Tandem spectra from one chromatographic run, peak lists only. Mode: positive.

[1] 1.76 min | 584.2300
ProductMz:
72.979; 106.065; 107.069; 114.001; 160.043; 174.055; 192.048; 193.148; 221.837; 241.142; 283.116; 283.151; 299.144; 315.788; 323.147; 325.162; 350.118; 397.147
abundance:
5; 100; 7; 8; 26; 12; 12; 6; 6; 8; 7; 23; 8; 6; 30; 12; 32; 14

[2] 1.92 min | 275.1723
ProductMz:
56.050; 83.086; 95.086; 97.065; 99.044; 109.101; 137.096; 154.123; 155.126; 172.133; 173.137; 181.086; 197.129; 205.122; 215.139; 223.133; 241.144; 259.154
abundance:
4; 4; 4; 5; 4; 10; 15; 97; 10; 100; 11; 4; 23; 9; 29; 13; 12; 6

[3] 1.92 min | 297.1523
ProductMz:
83.023; 85.066; 99.045; 194.115; 195.119; 237.121; 238.125; 297.152
abundance:
6; 5; 2; 55; 6; 77; 9; 100

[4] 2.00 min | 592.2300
ProductMz:
126.022; 133.065; 145.101; 208.064; 209.133; 227.144; 235.148; 315.211; 321.222; 333.221; 334.225; 339.231; 351.232; 352.235; 369.243; 464.247; 476.247; 494.256
abundance:
100; 5; 4; 4; 9; 4; 5; 10; 7; 30; 7; 5; 23; 6; 6; 9; 9; 8

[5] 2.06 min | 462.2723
ProductMz:
70.066; 77.006; 89.060; 95.016; 121.032; 145.068; 147.047; 148.049; 165.058; 189.094; 191.073; 235.100; 409.227
abundance:
3; 17; 5; 51; 8; 26; 100; 7; 8; 10; 24; 4; 5

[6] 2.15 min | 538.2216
ProductMz:
106.065; 107.069; 128.053; 160.043; 173.071; 174.058; 175.086; 181.050; 189.069; 191.085; 201.066; 235.075; 259.071; 276.159; 304.153; 307.111; 324.137; 333.090
abundance:
100; 8; 20; 29; 5; 57; 6; 5; 4; 25; 6; 6; 6; 18; 7; 6; 13; 19

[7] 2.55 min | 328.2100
ProductMz:
59.050; 71.050; 81.070; 93.070; 95.086; 99.044; 107.086; 109.065; 123.081; 125.096; 127.112; 133.101; 137.096; 155.107; 183.102; 189.127; 275.200; 293.211
abundance:
64; 54; 55; 54; 78; 100; 83; 45; 88; 85; 72; 47; 46; 82; 64; 56; 57; 48

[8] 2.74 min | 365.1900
ProductMz:
59.050; 81.070; 95.049; 95.086; 97.065; 99.044; 105.034; 107.086; 109.065; 109.101; 121.101; 123.080; 125.096; 141.091; 149.060; 165.055; 165.091; 365.194
abundance:
7; 11; 8; 14; 8; 15; 8; 8; 10; 11; 7; 10; 10; 8; 16; 8; 7; 100

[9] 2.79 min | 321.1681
ProductMz:
69.070; 81.070; 83.050; 85.065; 93.070; 95.049; 95.086; 97.065; 99.044; 107.086; 109.065; 109.101; 119.086; 123.080; 125.096; 135.080; 149.096; 321.167
abundance:
6; 9; 7; 11; 8; 7; 12; 7; 12; 8; 9; 8; 6; 12; 8; 6; 6; 100

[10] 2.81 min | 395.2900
ProductMz:
81.070; 95.086; 97.101; 107.086; 109.101; 121.101; 125.096; 145.101; 147.117; 157.101; 159.117; 183.117; 185.133; 197.133; 211.149; 239.180; 253.195; 395.294
abundance:
37; 38; 21; 31; 21; 23; 27; 32; 22; 37; 38; 24; 26; 26; 32; 38; 39; 100

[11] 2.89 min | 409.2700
ProductMz:
71.049; 81.070; 85.029; 85.065; 93.070; 95.049; 95.086; 99.044; 105.070; 107.086; 109.065; 109.101; 119.086; 125.096; 133.101; 149.096; 209.117; 409.267
abundance:
54; 73; 72; 50; 56; 47; 77; 77; 53; 81; 53; 56; 47; 74; 60; 74; 49; 100

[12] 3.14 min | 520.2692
ProductMz:
81.070; 83.050; 93.070; 95.049; 95.086; 97.065; 99.044; 99.081; 107.086; 109.065; 109.101; 119.086; 121.101; 123.081; 125.096; 133.101; 135.117; 227.127
abundance:
84; 52; 66; 53; 89; 45; 46; 62; 95; 53; 89; 70; 79; 61; 100; 76; 59; 48

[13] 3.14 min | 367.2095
ProductMz:
69.070; 81.070; 93.070; 95.086; 99.044; 107.086; 109.101; 119.086; 121.101; 123.080; 133.101; 145.101; 147.117; 149.060; 159.117; 213.164; 349.200; 367.209
abundance:
9; 15; 10; 15; 16; 11; 11; 8; 9; 9; 11; 10; 14; 9; 11; 8; 8; 100

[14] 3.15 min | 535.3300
ProductMz:
59.050; 81.070; 89.060; 93.070; 95.086; 99.044; 107.085; 109.101; 119.086; 121.101; 123.081; 125.096; 131.086; 133.101; 175.112; 227.128; 235.132; 535.322
abundance:
30; 51; 43; 41; 44; 31; 62; 43; 30; 42; 48; 61; 35; 44; 30; 41; 34; 100

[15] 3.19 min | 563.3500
ProductMz:
59.050; 69.070; 81.070; 83.049; 93.070; 95.086; 97.065; 107.086; 109.101; 121.101; 125.096; 126.022; 141.091; 147.117; 159.117; 165.055; 227.128; 563.358
abundance:
73; 45; 87; 45; 47; 74; 51; 54; 66; 51; 72; 63; 42; 44; 51; 80; 75; 100

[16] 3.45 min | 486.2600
ProductMz:
59.050; 81.070; 89.060; 93.070; 95.086; 99.044; 101.060; 107.086; 109.101; 119.086; 121.102; 123.081; 125.096; 133.101; 153.091; 163.075; 183.102; 272.959
abundance:
62; 90; 82; 69; 89; 74; 100; 77; 80; 60; 57; 63; 90; 67; 57; 97; 98; 65

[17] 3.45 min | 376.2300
ProductMz:
69.070; 81.070; 83.086; 89.060; 93.070; 95.086; 97.101; 99.044; 107.086; 109.101; 119.086; 121.101; 123.080; 125.096; 153.091; 165.091; 189.112; 277.216
abundance:
69; 71; 51; 47; 63; 94; 60; 48; 74; 59; 49; 55; 46; 100; 73; 52; 54; 56

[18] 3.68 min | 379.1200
ProductMz:
69.070; 81.070; 85.065; 89.060; 93.070; 95.086; 97.065; 99.044; 107.086; 109.101; 121.101; 125.096; 127.112; 133.101; 149.060; 209.117; 264.269; 379.116
abundance:
33; 36; 23; 24; 31; 46; 22; 30; 38; 33; 34; 29; 23; 28; 26; 25; 28; 100

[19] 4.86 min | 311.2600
ProductMz:
55.055; 57.070; 69.070; 71.086; 81.070; 83.086; 85.101; 93.070; 95.086; 97.101; 107.086; 109.101; 121.101; 125.096; 135.117; 149.133; 163.148; 275.272
abundance:
28; 100; 69; 100; 49; 61; 49; 29; 52; 53; 33; 36; 41; 27; 48; 37; 25; 32

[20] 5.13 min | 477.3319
ProductMz:
57.070; 81.034; 89.060; 95.086; 127.039; 153.018; 171.029; 199.024; 200.027; 217.035; 218.038; 273.097; 274.100; 329.160; 447.348; 477.334
abundance:
8; 4; 4; 4; 32; 10; 10; 100; 11; 34; 4; 15; 3; 7; 3; 26

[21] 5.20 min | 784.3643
ProductMz:
73.047; 77.006; 89.060; 91.057; 95.016; 119.052; 133.086; 145.068; 147.047; 184.073; 191.074; 195.050; 285.009; 286.010; 299.061; 355.070; 356.071; 373.081
abundance:
28; 8; 40; 46; 23; 7; 21; 10; 55; 19; 13; 13; 43; 8; 7; 100; 31; 7

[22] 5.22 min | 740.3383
ProductMz:
73.047; 77.006; 89.060; 91.057; 95.016; 119.052; 133.086; 145.068; 147.047; 189.094; 191.074; 195.050; 268.978; 285.009; 286.009; 299.061; 355.070; 356.071
abundance:
32; 11; 33; 46; 27; 9; 16; 13; 72; 7; 17; 19; 7; 41; 9; 10; 100; 29

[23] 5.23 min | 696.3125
ProductMz:
73.047; 77.006; 89.060; 91.057; 95.016; 119.052; 133.086; 145.068; 147.047; 163.079; 189.094; 191.073; 195.050; 285.009; 286.010; 299.061; 355.070; 356.071
abundance:
32; 14; 20; 50; 35; 9; 10; 27; 67; 8; 15; 10; 25; 42; 9; 13; 100; 30

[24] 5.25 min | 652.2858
ProductMz:
73.047; 77.006; 89.060; 91.057; 95.016; 119.052; 145.068; 147.047; 189.094; 193.071; 195.050; 233.121; 285.009; 286.010; 299.061; 321.173; 355.070; 356.071
abundance:
31; 13; 13; 44; 35; 11; 56; 35; 17; 10; 23; 9; 40; 10; 15; 8; 100; 31

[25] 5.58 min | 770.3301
ProductMz:
73.047; 77.006; 89.060; 91.057; 95.016; 121.032; 145.068; 147.047; 167.056; 189.094; 191.074; 195.050; 225.043; 355.070; 359.029; 360.029; 429.089; 430.089
abundance:
15; 19; 17; 28; 63; 10; 45; 100; 15; 27; 17; 34; 12; 16; 42; 11; 24; 9

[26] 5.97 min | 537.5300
ProductMz:
81.070; 95.086; 99.044; 281.295; 282.278; 283.282; 299.306; 300.308; 537.534
abundance:
4; 4; 4; 27; 100; 17; 20; 4; 4

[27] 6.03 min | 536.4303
ProductMz:
81.070; 93.070; 161.096; 189.091; 190.095; 207.102; 264.269; 265.273; 281.295; 282.279; 299.305
abundance:
4; 4; 36; 52; 7; 15; 17; 4; 30; 100; 23

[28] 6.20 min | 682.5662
ProductMz:
59.050; 81.070; 87.044; 95.085; 133.101; 252.268; 264.268; 265.272; 282.278; 502.500
abundance:
13; 4; 3; 4; 3; 8; 100; 16; 9; 4

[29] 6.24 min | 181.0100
ProductMz:
57.935; 98.961; 116.972; 117.981; 125.972; 139.988; 140.996; 164.082
abundance:
3; 10; 100; 5; 5; 92; 18; 5

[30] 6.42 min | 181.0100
ProductMz:
57.935; 98.961; 116.972; 117.980; 125.972; 139.988; 140.082; 140.996; 141.066; 164.082
abundance:
4; 10; 100; 4; 5; 96; 4; 18; 4; 5

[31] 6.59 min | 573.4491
ProductMz:
233.115; 234.118; 573.448
abundance:
100; 12; 21

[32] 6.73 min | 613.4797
ProductMz:
57.070; 87.044; 162.907; 164.922; 264.268; 301.177; 302.180; 339.289; 381.448; 546.485; 613.483
abundance:
3; 4; 13; 11; 21; 100; 18; 3; 3; 10; 36

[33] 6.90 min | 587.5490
ProductMz:
64.978; 70.068; 90.977; 120.896; 168.009; 233.115; 280.978; 283.264; 318.942; 390.329; 587.550
abundance:
1; 1; 2; 2; 1; 16; 1; 2; 2; 2; 100

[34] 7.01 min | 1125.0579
ProductMz:
560.503; 561.505; 586.519; 587.550; 588.552
abundance:
12; 4; 13; 100; 30

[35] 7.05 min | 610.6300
ProductMz:
57.070; 89.060; 91.058; 281.295; 282.278; 283.263; 299.305; 309.325; 310.309; 311.313; 327.338; 355.070; 565.569; 566.574
abundance:
5; 4; 4; 33; 100; 19; 20; 28; 97; 18; 27; 3; 30; 8

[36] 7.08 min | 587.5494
ProductMz:
586.517; 587.549
abundance:
13; 100

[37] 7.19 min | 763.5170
ProductMz:
59.061; 60.045; 101.071; 102.074
abundance:
37; 11; 100; 3

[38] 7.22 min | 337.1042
ProductMz:
64.978; 77.925; 90.977; 158.964; 184.889; 213.113; 226.952; 296.150; 337.104
abundance:
1; 1; 16; 11; 2; 2; 9; 2; 100

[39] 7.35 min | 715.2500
ProductMz:
59.050; 142.939; 164.921; 232.908; 300.896
abundance:
4; 17; 100; 52; 4

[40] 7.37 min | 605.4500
ProductMz:
59.050; 83.085; 87.044; 109.101; 171.077; 209.079; 210.082; 226.955; 255.232; 256.235; 563.517; 605.451
abundance:
4; 3; 14; 5; 3; 100; 5; 3; 39; 4; 12; 23

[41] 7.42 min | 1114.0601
ProductMz:
562.518; 563.522; 574.518; 575.522; 1095.157
abundance:
73; 20; 100; 29; 3

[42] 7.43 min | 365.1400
ProductMz:
64.978; 73.029; 90.977; 91.980; 157.183; 158.964; 159.968; 344.888; 365.135
abundance:
6; 3; 31; 4; 3; 12; 4; 3; 100

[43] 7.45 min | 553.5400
ProductMz:
82.065; 95.086; 142.939; 144.934; 236.237; 238.254; 250.253; 251.256; 252.269; 264.268; 265.272; 268.263; 278.284; 282.279; 534.524
abundance:
7; 4; 100; 6; 8; 4; 27; 6; 9; 97; 26; 4; 5; 9; 5

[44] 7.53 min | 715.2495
ProductMz:
142.939; 164.921; 232.908; 300.895
abundance:
19; 100; 54; 7

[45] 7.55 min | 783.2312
ProductMz:
59.050; 90.977; 142.939; 158.964; 164.921; 226.953; 232.908; 262.252; 300.895; 387.838
abundance:
15; 12; 21; 5; 100; 4; 68; 6; 17; 3

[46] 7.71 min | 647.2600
ProductMz:
59.050; 90.977; 115.964; 142.939; 156.991; 158.964; 164.921; 213.932; 226.952; 232.908; 236.948; 238.907; 306.895
abundance:
4; 38; 8; 33; 3; 21; 100; 5; 23; 47; 4; 3; 6

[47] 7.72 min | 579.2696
ProductMz:
90.977; 142.939; 158.964; 164.921; 226.952; 238.907; 240.904; 260.889; 306.894; 308.890
abundance:
100; 18; 42; 85; 37; 7; 3; 7; 25; 6

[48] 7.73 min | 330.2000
ProductMz:
57.935; 124.087; 165.114; 182.888; 204.873; 207.124; 208.884; 226.878; 226.895; 236.878; 244.889; 254.889; 264.873; 265.874; 266.873; 282.883; 284.884; 289.889
abundance:
10; 13; 12; 10; 16; 18; 15; 39; 9; 10; 38; 8; 37; 11; 100; 15; 57; 8

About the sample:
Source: Homo sapiens
MS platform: Q Exactive
Run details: extract: ethanol-water (9:1); material: feces; method: C18 reverse phase, positive ESI, Q Exactive
